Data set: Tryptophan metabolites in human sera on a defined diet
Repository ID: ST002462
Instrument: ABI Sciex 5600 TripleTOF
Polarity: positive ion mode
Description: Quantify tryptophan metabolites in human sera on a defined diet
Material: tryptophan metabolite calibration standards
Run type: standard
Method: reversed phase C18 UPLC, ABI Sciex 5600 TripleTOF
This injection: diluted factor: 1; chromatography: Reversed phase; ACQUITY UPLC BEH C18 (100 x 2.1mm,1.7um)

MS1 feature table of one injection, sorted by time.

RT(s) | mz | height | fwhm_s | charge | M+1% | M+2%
909 | 384.376 | 1.0e2 | 37 | - | - | -
909 | 291.266 | 8.0e1 | 57 | - | - | -
909 | 225.141 | 7.1e1 | 21 | - | - | -
909 | 158.134 | 7.0e1 | 28 | - | - | -
913 | 284.302 | 1.8e2 | 14 | - | - | -
913 | 345.281 | 1.6e2 | 14 | - | - | -
913 | 181.106 | 1.3e2 | 51 | - | - | -
913 | 125.105 | 1.2e2 | 16 | - | - | -
913 | 332.158 | 9.5e1 | 25 | - | - | -
913 | 225.118 | 7.9e1 | 23 | - | - | -
913 | 144.998 | 7.6e1 | 34 | - | - | -
913 | 177.074 | 6.3e1 | 21 | - | - | -
913 | 79.060 | 4.8e1 | 18 | - | - | -
918 | 70.997 | 1.6e2 | 21 | - | - | -
918 | 234.120 | 1.6e2 | 25 | - | - | -
918 | 279.125 | 1.6e2 | 41 | - | - | -
918 | 51.013 | 1.3e2 | 14 | - | - | -
918 | 247.271 | 1.1e2 | 11 | - | - | -
918 | 85.001 | 1.1e2 | 21 | - | - | -
918 | 61.011 | 1.0e2 | 14 | - | - | -
918 | 81.059 | 1.0e2 | 25 | - | - | -
918 | 79.027 | 9.2e1 | 16 | - | - | -
918 | 329.200 | 9.1e1 | 23 | - | - | -
918 | 109.094 | 8.3e1 | 16 | - | - | -
918 | 223.088 | 8.1e1 | 16 | - | - | -
918 | 137.146 | 7.5e1 | 23 | - | - | -
918 | 87.943 | 6.9e1 | 14 | - | - | -
918 | 66.038 | 6.4e1 | 30 | - | - | -
918 | 105.079 | 6.2e1 | 16 | - | - | -
918 | 125.119 | 5.4e1 | 16 | - | - | -
918 | 132.078 | 4.6e1 | 12 | - | - | -
920 | 140.002 | 2.2e2 | 23 | - | - | -
920 | 117.970 | 1.7e2 | 16 | - | - | -
920 | 341.138 | 1.7e2 | 41 | - | - | -
920 | 310.348 | 1.6e2 | 14 | - | - | -
920 | 253.210 | 1.3e2 | 23 | - | - | -
920 | 285.165 | 1.1e2 | 28 | - | - | -
920 | 127.972 | 1.0e2 | 25 | - | - | -
920 | 227.226 | 9.7e1 | 30 | - | - | -
920 | 241.136 | 9.4e1 | 23 | - | - | -
920 | 174.099 | 8.5e1 | 23 | - | - | -
920 | 90.984 | 6.5e1 | 23 | - | - | -
920 | 181.142 | 5.6e1 | 28 | - | - | -
920 | 135.057 | 5.6e1 | 39 | - | - | -
922 | 279.128 | 2.0e2 | 44 | - | - | -
922 | 147.129 | 1.1e2 | 28 | - | - | -
922 | 115.064 | 1.1e2 | 11 | - | - | -
922 | 221.141 | 1.0e2 | 21 | - | - | -
922 | 138.142 | 9.0e1 | 30 | - | - | -
927 | 425.271 | 2.0e2 | 18 | - | - | -
927 | 323.183 | 1.2e2 | 14 | - | - | -
927 | 312.364 | 1.0e2 | 18 | - | - | -
927 | 163.093 | 1.0e2 | 18 | - | - | -
927 | 277.212 | 9.8e1 | 14 | - | - | -
927 | 239.157 | 9.8e1 | 39 | - | - | -
927 | 135.093 | 8.9e1 | 30 | - | - | -
927 | 125.976 | 8.8e1 | 21 | - | - | -
927 | 216.113 | 7.0e1 | 23 | - | - | -
927 | 222.178 | 6.5e1 | 14 | - | - | -
929 | 226.207 | 1.9e2 | 39 | - | - | -
929 | 255.228 | 1.8e2 | 32 | - | - | -
929 | 393.263 | 1.8e2 | 53 | - | - | -
929 | 385.235 | 1.7e2 | 14 | - | - | -
929 | 179.127 | 1.5e2 | 14 | - | - | -
929 | 237.138 | 1.5e2 | 18 | - | - | -
929 | 193.181 | 1.5e2 | 14 | - | - | -
929 | 365.183 | 1.4e2 | 14 | - | - | -
929 | 165.108 | 1.3e2 | 32 | - | - | -
929 | 211.193 | 1.3e2 | 44 | - | - | -
929 | 167.052 | 1.3e2 | 34 | - | - | -
929 | 266.205 | 1.3e2 | 14 | - | - | -
929 | 253.135 | 1.2e2 | 14 | - | - | -
929 | 185.006 | 1.1e2 | 18 | - | - | -
929 | 153.142 | 1.1e2 | 18 | - | - | -
929 | 207.126 | 1.0e2 | 14 | - | - | -
929 | 297.201 | 1.0e2 | 18 | - | - | -
929 | 223.119 | 1.0e2 | 14 | - | - | -
929 | 240.120 | 9.9e1 | 28 | - | - | -
929 | 257.168 | 9.7e1 | 21 | - | - | -
929 | 283.151 | 8.4e1 | 14 | - | - | -
929 | 265.175 | 8.1e1 | 16 | - | - | -
929 | 203.075 | 8.0e1 | 11 | - | - | -
929 | 179.161 | 6.7e1 | 28 | - | - | -
929 | 101.070 | 6.4e1 | 14 | - | - | -
932 | 373.321 | 1.8e2 | 46 | - | - | -
932 | 169.105 | 1.3e2 | 48 | - | - | -
932 | 430.298 | 9.7e1 | 9 | - | - | -
932 | 209.178 | 8.1e1 | 18 | - | - | -
932 | 102.963 | 6.9e1 | 39 | - | - | -
932 | 139.052 | 6.8e1 | 18 | - | - | -
932 | 167.124 | 6.4e1 | 32 | - | - | -
932 | 117.946 | 5.3e1 | 30 | - | - | -
932 | 251.194 | 4.8e1 | 16 | - | - | -
934 | 251.154 | 1.7e2 | 9 | - | - | -
934 | 325.199 | 1.7e2 | 16 | - | - | -
934 | 194.140 | 1.6e2 | 21 | - | - | -
934 | 218.133 | 1.5e2 | 23 | - | - | -
934 | 243.913 | 1.5e2 | 21 | - | - | -
934 | 271.149 | 1.4e2 | 60 | - | - | -
934 | 156.136 | 1.3e2 | 25 | - | - | -
934 | 137.109 | 1.3e2 | 12 | - | - | -
934 | 197.143 | 1.2e2 | 28 | - | - | -
934 | 245.107 | 1.2e2 | 18 | - | - | -
934 | 216.149 | 1.1e2 | 16 | - | - | -
934 | 239.265 | 1.0e2 | 51 | - | - | -
934 | 327.183 | 9.5e1 | 37 | - | - | -
934 | 185.102 | 8.2e1 | 28 | - | - | -
934 | 168.093 | 7.8e1 | 30 | - | - | -
934 | 130.172 | 6.5e1 | 14 | - | - | -
934 | 178.141 | 6.1e1 | 44 | - | - | -
936 | 241.280 | 1.5e2 | 25 | - | - | -
941 | 70.997 | 9.5e1 | 9 | - | - | -
941 | 109.093 | 6.9e1 | 14 | - | - | -
941 | 97.073 | 6.4e1 | 21 | - | - | -
941 | 52.008 | 6.3e1 | 18 | - | - | -
941 | 171.164 | 5.1e1 | 14 | - | - | -
941 | 86.068 | 4.2e1 | 18 | - | - | -
941 | 74.102 | 3.7e1 | 46 | - | - | -
941 | 61.011 | 3.5e1 | 11 | - | - | -
943 | 59.053 | 3.5e1 | 14 | - | - | -
948 | 371.214 | 1.2e2 | 14 | - | - | -
948 | 327.118 | 1.0e2 | 11 | - | - | -
948 | 355.154 | 1.0e2 | 28 | - | - | -
948 | 437.403 | 9.9e1 | 25 | - | - | -
948 | 126.070 | 9.0e1 | 16 | - | - | -
948 | 267.189 | 8.5e1 | 51 | - | - | -
948 | 240.223 | 8.3e1 | 25 | - | - | -
948 | 131.131 | 8.1e1 | 9 | - | - | -
948 | 243.914 | 7.9e1 | 25 | - | - | -
948 | 137.980 | 7.9e1 | 18 | - | - | -
948 | 148.103 | 7.3e1 | 39 | - | - | -
950 | 155.097 | 1.2e2 | 25 | - | - | -
950 | 67.046 | 5.6e1 | 30 | - | - | -
950 | 125.119 | 5.3e1 | 25 | - | - | -
952 | 487.424 | 1.7e2 | 14 | - | - | -
952 | 185.137 | 1.5e2 | 18 | - | - | -
952 | 338.388 | 1.5e2 | 16 | - | - | -
952 | 237.139 | 1.4e2 | 18 | - | - | -
952 | 270.314 | 1.3e2 | 16 | - | - | -
952 | 301.109 | 1.3e2 | 25 | - | - | -
952 | 201.096 | 1.2e2 | 30 | - | - | -
952 | 182.981 | 1.0e2 | 23 | - | - | -
952 | 269.168 | 1.0e2 | 14 | - | - | -
952 | 150.042 | 8.3e1 | 16 | - | - | -
952 | 119.097 | 7.2e1 | 32 | - | - | -
952 | 177.183 | 6.6e1 | 21 | - | - | -
952 | 161.117 | 5.9e1 | 23 | - | - | -
952 | 279.155 | 5.7e1 | 21 | - | - | -
952 | 111.127 | 5.6e1 | 28 | - | - | -
955 | 323.188 | 1.2e2 | 11 | - | - | -
955 | 218.134 | 1.1e2 | 18 | - | - | -
955 | 461.387 | 8.9e1 | 18 | - | - | -
955 | 81.076 | 5.7e1 | 25 | - | - | -
955 | 86.948 | 4.1e1 | 18 | - | - | -
957 | 321.284 | 2.1e2 | 16 | - | - | -
957 | 365.184 | 1.8e2 | 18 | - | - | -
957 | 251.156 | 1.8e2 | 30 | - | - | -
957 | 285.312 | 1.7e2 | 14 | - | - | -
957 | 367.347 | 1.4e2 | 34 | - | - | -
957 | 427.295 | 1.3e2 | 14 | - | - | -
957 | 267.153 | 1.3e2 | 74 | - | - | -
957 | 443.390 | 1.2e2 | 14 | - | - | -
957 | 153.109 | 1.2e2 | 23 | - | - | -
957 | 169.103 | 1.1e2 | 14 | - | - | -
957 | 280.198 | 1.0e2 | 23 | - | - | -
957 | 420.373 | 9.2e1 | 34 | - | - | -
957 | 129.082 | 6.9e1 | 18 | - | - | -
957 | 269.208 | 6.1e1 | 14 | - | - | -
957 | 151.091 | 5.7e1 | 28 | - | - | -
959 | 267.298 | 1.1e2 | 16 | - | - | -
961 | 371.362 | 1.3e2 | 23 | - | - | -
961 | 139.124 | 1.1e2 | 21 | - | - | -
961 | 285.166 | 8.6e1 | 18 | - | - | -
961 | 211.133 | 7.9e1 | 28 | - | - | -
961 | 283.179 | 4.3e1 | 16 | - | - | -
964 | 109.093 | 5.2e1 | 18 | - | - | -
964 | 60.085 | 3.3e1 | 18 | - | - | -
971 | 430.309 | 6.7e1 | 18 | - | - | -
971 | 141.997 | 5.7e1 | 32 | - | - | -
971 | 59.053 | 3.7e1 | 18 | - | - | -
971 | 59.935 | 2.4e1 | 18 | - | - | -
973 | 313.187 | 2.0e2 | 14 | - | - | -
973 | 277.213 | 8.1e1 | 32 | - | - | -
973 | 184.907 | 6.8e1 | 12 | - | - | -
973 | 56.968 | 6.4e1 | 21 | - | - | -
973 | 134.083 | 3.9e1 | 18 | - | - | -
975 | 275.196 | 1.9e2 | 46 | - | - | -
975 | 295.189 | 1.4e2 | 30 | - | - | -
975 | 193.145 | 1.3e2 | 18 | - | - | -
975 | 156.136 | 1.1e2 | 9 | - | - | -
975 | 183.128 | 8.9e1 | 18 | - | - | -
975 | 281.170 | 8.5e1 | 18 | - | - | -
975 | 144.013 | 7.7e1 | 25 | - | - | -
975 | 327.182 | 7.4e1 | 11 | - | - | -
975 | 211.195 | 7.1e1 | 14 | - | - | -
975 | 178.141 | 7.0e1 | 23 | - | - | -
975 | 223.157 | 6.7e1 | 16 | - | - | -
975 | 243.315 | 6.6e1 | 18 | - | - | -
975 | 135.058 | 5.5e1 | 14 | - | - | -
975 | 381.324 | 5.3e1 | 25 | - | - | -
975 | 95.057 | 5.0e1 | 18 | - | - | -
975 | 91.022 | 4.5e1 | 18 | - | - | -
978 | 235.126 | 6.7e1 | 21 | - | - | -
980 | 185.173 | 5.1e1 | 9 | - | - | -
982 | 54.036 | 1.4e2 | 18 | - | - | -
982 | 138.991 | 1.2e2 | 30 | - | - | -
982 | 191.126 | 7.9e1 | 30 | - | - | -
982 | 127.124 | 7.7e1 | 25 | - | - | -
982 | 267.191 | 6.6e1 | 21 | - | - | -
982 | 237.247 | 5.6e1 | 23 | - | - | -
984 | 385.361 | 1.3e2 | 18 | - | - | -
984 | 193.106 | 1.2e2 | 25 | - | - | -
984 | 265.283 | 1.1e2 | 9 | - | - | -
984 | 429.377 | 1.1e2 | 16 | - | - | -
984 | 166.008 | 1.0e2 | 14 | - | - | -
984 | 211.192 | 9.9e1 | 18 | - | - | -
984 | 147.107 | 8.6e1 | 14 | - | - | -
984 | 268.135 | 8.3e1 | 14 | - | - | -
984 | 144.080 | 8.2e1 | 9 | - | - | -
984 | 130.976 | 8.1e1 | 21 | - | - | -
984 | 235.231 | 7.9e1 | 16 | - | - | -
984 | 102.100 | 7.3e1 | 23 | - | - | -
984 | 241.208 | 7.1e1 | 25 | - | - | -
984 | 107.094 | 6.0e1 | 25 | - | - | -
984 | 122.073 | 5.8e1 | 11 | - | - | -
984 | 135.131 | 5.3e1 | 18 | - | - | -
984 | 140.107 | 5.1e1 | 16 | - | - | -
987 | 315.215 | 2.2e2 | 21 | - | - | -
987 | 273.201 | 1.5e2 | 21 | - | - | -
987 | 270.313 | 1.2e2 | 21 | - | - | -
987 | 300.179 | 1.2e2 | 18 | - | - | -
987 | 91.512 | 1.1e2 | 18 | - | - | -
987 | 174.099 | 1.1e2 | 25 | - | - | -
987 | 301.115 | 1.1e2 | 32 | - | - | -
987 | 157.100 | 1.0e2 | 23 | - | - | -
987 | 237.139 | 1.0e2 | 23 | - | - | -
987 | 150.043 | 8.8e1 | 16 | - | - | -
987 | 313.311 | 8.4e1 | 25 | - | - | -
987 | 151.127 | 8.3e1 | 39 | - | - | -
987 | 309.204 | 7.9e1 | 18 | - | - | -
987 | 132.077 | 7.7e1 | 16 | - | - | -
987 | 148.102 | 7.4e1 | 21 | - | - | -
987 | 355.152 | 6.5e1 | 21 | - | - | -
987 | 52.008 | 6.2e1 | 34 | - | - | -
987 | 56.015 | 5.7e1 | 34 | - | - | -
987 | 113.045 | 5.3e1 | 18 | - | - | -
987 | 144.997 | 5.3e1 | 16 | - | - | -
987 | 66.038 | 5.2e1 | 44 | - | - | -
989 | 103.965 | 1.2e2 | 16 | - | - | -
989 | 171.165 | 7.5e1 | 32 | - | - | -
989 | 127.973 | 6.0e1 | 16 | - | - | -
991 | 171.117 | 1.6e2 | 16 | - | - | -
991 | 185.133 | 1.4e2 | 25 | - | - | -
991 | 113.143 | 1.4e2 | 30 | - | - | -
991 | 138.141 | 1.1e2 | 12 | - | - | -
991 | 241.134 | 1.1e2 | 23 | - | - | -
991 | 221.178 | 1.1e2 | 23 | - | - | -
991 | 281.282 | 9.1e1 | 12 | - | - | -
991 | 372.145 | 9.1e1 | 14 | - | - | -
991 | 161.115 | 8.4e1 | 28 | - | - | -
991 | 189.147 | 7.4e1 | 21 | - | - | -
991 | 158.136 | 6.8e1 | 37 | - | - | -
991 | 197.139 | 6.8e1 | 16 | - | - | -
991 | 358.176 | 6.7e1 | 14 | - | - | -
991 | 97.073 | 6.0e1 | 16 | - | - | -
991 | 102.964 | 5.8e1 | 51 | - | - | -
991 | 135.940 | 4.9e1 | 21 | - | - | -
994 | 371.274 | 1.6e2 | 23 | - | - | -
994 | 211.134 | 1.2e2 | 37 | - | - | -
994 | 128.971 | 1.1e2 | 28 | - | - | -
994 | 141.107 | 1.0e2 | 14 | - | - | -
994 | 245.107 | 8.7e1 | 28 | - | - | -
994 | 262.184 | 5.1e1 | 21 | - | - | -
996 | 283.207 | 1.7e2 | 16 | - | - | -
996 | 251.158 | 1.2e2 | 23 | - | - | -
996 | 271.148 | 9.3e1 | 21 | - | - | -
996 | 209.140 | 7.3e1 | 37 | - | - | -
996 | 351.223 | 6.4e1 | 16 | - | - | -
998 | 438.436 | 1.6e2 | 16 | - | - | -
1001 | 400.363 | 1.5e2 | 23 | - | - | -
1001 | 309.241 | 1.1e2 | 57 | - | - | -
1001 | 195.144 | 9.7e1 | 11 | - | - | -
1001 | 207.197 | 6.6e1 | 18 | - | - | -
1007 | 293.171 | 1.7e2 | 44 | - | - | -
1007 | 283.152 | 1.5e2 | 25 | - | - | -
1007 | 385.231 | 1.4e2 | 55 | - | - | -
1007 | 285.167 | 1.4e2 | 18 | - | - | -
1007 | 339.184 | 1.2e2 | 9 | - | - | -
1007 | 239.177 | 1.2e2 | 37 | - | - | -
1007 | 445.399 | 1.2e2 | 16 | - | - | -
1007 | 117.946 | 1.1e2 | 14 | - | - | -
1007 | 137.110 | 8.8e1 | 16 | - | - | -
1007 | 155.100 | 8.2e1 | 25 | - | - | -
1007 | 143.122 | 6.9e1 | 18 | - | - | -
1007 | 147.102 | 6.0e1 | 18 | - | - | -
1010 | 279.127 | 2.0e2 | 28 | - | - | -
1010 | 193.142 | 1.6e2 | 16 | - | - | -
1010 | 323.189 | 1.5e2 | 14 | - | - | -
1010 | 275.193 | 1.4e2 | 21 | - | - | -
1010 | 257.165 | 1.4e2 | 23 | - | - | -
1010 | 169.105 | 1.3e2 | 23 | - | - | -
1010 | 197.103 | 1.2e2 | 21 | - | - | -
1010 | 194.139 | 1.2e2 | 67 | - | - | -
1010 | 128.969 | 1.1e2 | 14 | - | - | -
1010 | 168.092 | 1.0e2 | 28 | - | - | -
1010 | 133.942 | 8.1e1 | 18 | - | - | -
1010 | 110.019 | 6.4e1 | 51 | - | - | -
1010 | 186.241 | 4.7e1 | 18 | - | - | -
1012 | 185.005 | 1.2e2 | 57 | - | - | -
1012 | 277.174 | 1.0e2 | 30 | - | - | -
1012 | 209.178 | 7.8e1 | 30 | - | - | -
1012 | 87.943 | 6.0e1 | 21 | - | - | -
1012 | 130.173 | 4.8e1 | 21 | - | - | -
1014 | 92.045 | 1.5e2 | 34 | - | - | -
1014 | 113.072 | 7.2e1 | 18 | - | - | -
1017 | 237.137 | 1.7e2 | 28 | - | - | -
1017 | 123.093 | 1.2e2 | 48 | - | - | -
1017 | 399.252 | 1.0e2 | 14 | - | - | -
1017 | 153.071 | 1.0e2 | 51 | - | - | -
1017 | 207.122 | 8.6e1 | 34 | - | - | -
1017 | 249.138 | 7.4e1 | 28 | - | - | -
1019 | 229.239 | 2.1e2 | 28 | - | - | -
1019 | 306.195 | 1.9e2 | 32 | - | - | -
1019 | 220.206 | 1.8e2 | 57 | - | - | -
1019 | 211.193 | 1.6e2 | 39 | - | - | -
1019 | 420.371 | 1.6e2 | 34 | - | - | -
1019 | 339.305 | 1.1e2 | 23 | - | - | -
1019 | 200.097 | 9.7e1 | 23 | - | - | -
1019 | 153.143 | 9.5e1 | 21 | - | - | -
1019 | 309.201 | 9.4e1 | 16 | - | - | -
1019 | 123.063 | 9.3e1 | 14 | - | - | -
1019 | 329.310 | 9.0e1 | 21 | - | - | -
1019 | 181.141 | 8.9e1 | 30 | - | - | -
1019 | 101.068 | 8.5e1 | 25 | - | - | -
1019 | 97.073 | 7.8e1 | 25 | - | - | -
1019 | 125.119 | 7.3e1 | 23 | - | - | -
1019 | 409.274 | 7.3e1 | 25 | - | - | -
1019 | 56.016 | 7.0e1 | 23 | - | - | -
1021 | 251.155 | 2.0e2 | 32 | - | - | -
1021 | 125.998 | 1.5e2 | 11 | - | - | -
1021 | 309.166 | 1.4e2 | 14 | - | - | -
1021 | 222.012 | 1.2e2 | 23 | - | - | -
1021 | 141.010 | 1.1e2 | 18 | - | - | -
1021 | 199.191 | 1.1e2 | 30 | - | - | -
1021 | 138.142 | 1.0e2 | 18 | - | - | -
1021 | 111.090 | 8.2e1 | 39 | - | - | -
1021 | 123.128 | 7.2e1 | 30 | - | - | -
1024 | 235.196 | 2.2e2 | 25 | - | - | -
1024 | 121.040 | 2.2e2 | 14 | - | - | -
1024 | 251.211 | 2.0e2 | 16 | - | - | -
1024 | 365.190 | 2.0e2 | 23 | - | - | -
1024 | 340.397 | 2.0e2 | 14 | - | - | -
1024 | 91.062 | 2.0e2 | 14 | - | - | -
1024 | 275.197 | 2.0e2 | 34 | - | - | -
1024 | 356.340 | 1.6e2 | 37 | - | - | -
1024 | 178.178 | 1.6e2 | 64 | - | - | -
1024 | 226.978 | 1.5e2 | 37 | - | - | -
1024 | 405.330 | 1.5e2 | 25 | - | - | -
1024 | 372.148 | 1.4e2 | 16 | - | - | -
1024 | 373.149 | 1.4e2 | 14 | - | - | -
1024 | 221.179 | 1.4e2 | 28 | - | - | -
1024 | 70.997 | 1.4e2 | 37 | - | - | -
1024 | 255.261 | 1.4e2 | 44 | - | - | -
1024 | 241.136 | 1.3e2 | 25 | - | - | -
1024 | 181.107 | 1.3e2 | 18 | - | - | -
1024 | 351.221 | 1.2e2 | 32 | - | - | -
1024 | 129.065 | 1.2e2 | 32 | - | - | -
1024 | 297.278 | 1.1e2 | 18 | - | - | -
1024 | 369.353 | 1.1e2 | 21 | - | - | -
1024 | 425.271 | 1.0e2 | 16 | - | - | -
1024 | 95.094 | 1.0e2 | 57 | - | - | -
1024 | 88.119 | 1.0e2 | 23 | - | - | -
1024 | 343.214 | 1.0e2 | 28 | - | - | -
1024 | 112.966 | 9.5e1 | 28 | - | - | -
1024 | 113.045 | 9.1e1 | 21 | - | - | -
1024 | 51.013 | 8.3e1 | 25 | - | - | -
1024 | 183.121 | 8.0e1 | 44 | - | - | -
1024 | 274.205 | 7.9e1 | 16 | - | - | -
1024 | 396.387 | 7.5e1 | 14 | - | - | -
1024 | 195.197 | 6.8e1 | 37 | - | - | -
1026 | 193.179 | 2.1e2 | 14 | - | - | -
1026 | 168.055 | 2.0e2 | 21 | - | - | -
1026 | 341.347 | 1.9e2 | 41 | - | - | -
1026 | 475.300 | 1.9e2 | 18 | - | - | -
1026 | 311.186 | 1.8e2 | 60 | - | - | -
1026 | 257.278 | 1.7e2 | 32 | - | - | -
1026 | 471.288 | 1.6e2 | 18 | - | - | -
1026 | 419.297 | 1.5e2 | 21 | - | - | -
1026 | 355.113 | 1.5e2 | 14 | - | - | -
1026 | 351.347 | 1.5e2 | 30 | - | - | -
1026 | 429.373 | 1.4e2 | 25 | - | - | -
1026 | 193.145 | 1.3e2 | 11 | - | - | -
1026 | 235.158 | 1.3e2 | 41 | - | - | -
1026 | 258.129 | 1.2e2 | 30 | - | - | -
1026 | 223.196 | 1.2e2 | 21 | - | - | -
1026 | 307.189 | 1.2e2 | 28 | - | - | -
1026 | 431.330 | 1.1e2 | 7 | - | - | -
1026 | 301.112 | 1.0e2 | 44 | - | - | -
1026 | 179.091 | 9.6e1 | 18 | - | - | -
1026 | 271.188 | 9.4e1 | 14 | - | - | -
